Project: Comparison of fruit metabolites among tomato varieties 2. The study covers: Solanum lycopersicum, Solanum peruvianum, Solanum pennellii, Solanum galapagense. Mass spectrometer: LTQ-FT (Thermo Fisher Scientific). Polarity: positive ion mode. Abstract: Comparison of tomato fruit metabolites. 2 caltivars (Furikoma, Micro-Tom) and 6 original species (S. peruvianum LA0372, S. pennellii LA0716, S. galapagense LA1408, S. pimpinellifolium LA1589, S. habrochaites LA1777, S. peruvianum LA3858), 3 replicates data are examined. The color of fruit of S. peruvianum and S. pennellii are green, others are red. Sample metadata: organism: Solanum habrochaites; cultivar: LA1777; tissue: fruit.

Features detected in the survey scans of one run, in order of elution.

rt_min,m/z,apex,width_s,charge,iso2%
14.88,295.139,2.1e4,8,-,-
14.88,318.155,2.1e4,7,-,-
14.88,489.160,1.4e4,10,-,-
14.88,439.695,1.3e4,10,-,-
14.88,319.139,1.2e4,8,-,-
14.91,695.182,6.9e4,10,1,-
14.91,541.281,1.8e4,9,-,-
14.91,309.998,1.3e4,83,-,-
14.91,377.015,6.6e3,13,-,-
14.94,207.159,1.4e4,42,-,-
14.94,533.129,1.0e4,12,-,-
14.94,811.387,7.2e3,9,-,-
14.97,292.211,2.6e4,5,-,-
15.00,534.182,4.1e4,7,-,-
15.00,266.233,2.4e4,34,-,-
15.00,517.169,1.6e4,8,-,-
15.00,252.217,1.3e4,48,-,-
15.02,143.118,1.2e4,54,-,-
15.02,631.187,1.1e4,10,-,-
15.05,631.199,6.8e4,8,1,-
15.05,265.084,5.7e4,7,-,-
15.05,427.133,3.6e4,12,-,-
15.05,294.264,2.2e4,48,-,-
15.08,332.133,3.6e4,5,-,-
15.08,444.163,3.0e4,7,-,-
15.11,315.107,4.9e4,7,-,-
15.11,1118.723,2.0e4,33,-,-
15.11,380.036,7.7e3,42,-,-
15.14,505.155,2.0e4,9,-,-
15.14,343.102,1.5e4,7,-,-
15.14,382.029,1.3e4,34,-,-
15.17,235.118,4.3e4,7,-,-
15.17,413.152,2.5e4,9,-,-
15.17,923.381,1.7e4,11,-,-
15.17,967.969,1.6e4,9,-,-
15.17,353.063,1.4e4,7,-,-
15.20,235.144,3.3e4,7,-,-
15.20,469.145,3.3e4,11,-,-
15.26,379.038,4.9e4,51,-,-
15.26,1101.662,8.4e3,52,-,-
15.29,810.900,2.8e4,55,-,-
15.29,266.233,2.4e4,28,-,-
15.29,292.212,1.9e4,9,-,-
15.29,612.208,1.1e4,18,-,-
15.32,818.913,1.6e4,41,-,-
15.35,394.163,2.1e4,7,-,-
15.35,176.128,1.7e4,11,-,-
15.35,376.045,9.3e3,17,-,-
15.38,801.245,1.1e4,14,-,-
15.38,1139.653,1.0e4,21,-,-
15.41,394.164,5.5e4,5,-,-
15.41,810.935,1.1e4,28,2,-
15.41,224.186,9.7e3,19,-,-
15.43,267.170,4.0e4,7,-,-
15.43,540.946,3.6e4,190,-,-
15.43,198.185,1.4e4,28,-,-
15.43,723.175,8.5e3,19,-,-
15.46,810.948,6.6e3,11,-,-
15.49,634.297,4.0e4,14,-,-
15.49,249.206,3.4e4,18,-,-
15.49,381.035,1.8e4,21,-,-
15.49,522.182,1.4e4,9,-,-
15.49,634.286,1.1e4,5,-,-
15.49,1123.678,1.1e4,26,-,-
15.49,391.284,1.1e4,26,-,-
15.49,505.155,9.5e3,9,-,-
15.52,353.144,5.4e4,9,-,-
15.52,284.207,4.6e4,9,-,-
15.52,256.175,3.0e4,7,-,-
15.52,404.228,2.7e4,9,-,-
15.52,705.165,2.7e4,16,-,-
15.52,370.170,1.7e4,7,-,-
15.52,810.373,1.4e4,29,1,-
15.52,199.029,1.0e4,25,-,-
15.52,308.001,1.0e4,42,-,-
15.55,812.420,8.2e3,17,-,-
15.58,377.041,4.5e4,7,-,-
15.58,195.088,1.3e4,49,-,-
15.64,610.211,1.2e4,26,-,-
15.67,469.353,2.9e4,11,-,-
15.67,378.039,1.7e4,17,-,-
15.67,569.717,1.5e4,14,-,-
15.67,810.872,1.1e4,16,-,-
15.70,531.169,6.8e4,7,-,-
15.70,370.294,6.0e4,10,-,-
15.70,328.248,3.4e4,10,-,-
15.70,1222.777,2.7e4,9,-,-
15.70,122.096,2.3e4,10,-,-
15.73,266.157,5.3e4,5,-,-
15.73,354.118,3.0e4,8,-,-
15.79,313.663,4.0e4,6,-,-
15.84,540.946,3.1e4,22,-,-
15.84,264.147,2.9e4,6,-,-
15.84,810.433,1.1e4,27,2,-
15.86,236.184,4.1e4,18,-,-
15.86,383.155,2.7e4,6,-,-
15.86,413.157,1.6e4,8,-,-
15.86,309.998,1.2e4,15,-,-
15.89,636.312,6.2e4,8,-,-
15.89,1101.662,7.2e3,12,-,-
